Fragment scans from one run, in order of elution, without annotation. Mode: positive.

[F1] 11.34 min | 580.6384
254.285 = 3
282.314 = 4
296.335 = 2
300.330 = 3
301.140 = 88
302.143 = 89
338.371 = 3
356.390 = 3
384.420 = 32
426.469 = 43
492.555 = 6
580.643 = 100

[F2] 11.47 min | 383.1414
301.142 = 100
383.146 = 12

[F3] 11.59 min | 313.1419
65.039 = 2
88.112 = 2
91.054 = 77
105.030 = 7
121.029 = 4
135.113 = 2
149.022 = 100
170.111 = 2
205.085 = 26
226.976 = 4
227.995 = 9
231.068 = 4
235.940 = 3
239.059 = 11
244.958 = 2
245.229 = 5
253.170 = 3
255.049 = 2
263.232 = 6
269.034 = 18
296.144 = 2
296.188 = 4
296.210 = 3
313.141 = 38

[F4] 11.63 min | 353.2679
60.082 = 1
74.097 = 35
75.101 = 10
102.135 = 1
104.991 = 1
118.972 = 1
127.084 = 3
128.955 = 3
147.004 = 1
211.002 = 1
232.926 = 2
232.975 = 1
238.142 = 2
238.871 = 1
248.980 = 13
251.923 = 1
270.117 = 1
280.151 = 1
290.956 = 3
292.860 = 1
292.919 = 3
292.975 = 3
293.975 = 2
308.996 = 3
312.328 = 1
317.234 = 2
353.265 = 100

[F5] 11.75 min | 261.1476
88.112 = 21
98.975 = 100
98.984 = 15
99.982 = 40
101.950 = 29
149.012 = 18
149.026 = 18
200.967 = 31

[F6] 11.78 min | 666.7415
300.326 = 34
301.328 = 52
302.333 = 21
551.494 = 1
666.742 = 100

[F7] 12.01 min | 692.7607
282.317 = 5
286.309 = 3
300.327 = 6
301.142 = 14
302.145 = 10
312.363 = 1
328.356 = 9
370.404 = 4
412.452 = 2
413.267 = 33
414.269 = 47
454.498 = 3
496.550 = 1
538.596 = 2
577.519 = 18
692.763 = 100

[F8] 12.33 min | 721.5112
59.062 = 38
272.294 = 100
273.296 = 72
300.327 = 79
301.328 = 36
310.347 = 18
314.347 = 35
340.391 = 19
357.391 = 23
397.274 = 27
451.223 = 65
580.527 = 72
606.549 = 68
606.568 = 47
617.349 = 13

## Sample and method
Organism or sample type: Mus musculus
Material: dorsal root ganglia
Strain: C57BL/6
Treatment: high-fat diet plus streptozotocin
Time: 16 weeks of age
Title: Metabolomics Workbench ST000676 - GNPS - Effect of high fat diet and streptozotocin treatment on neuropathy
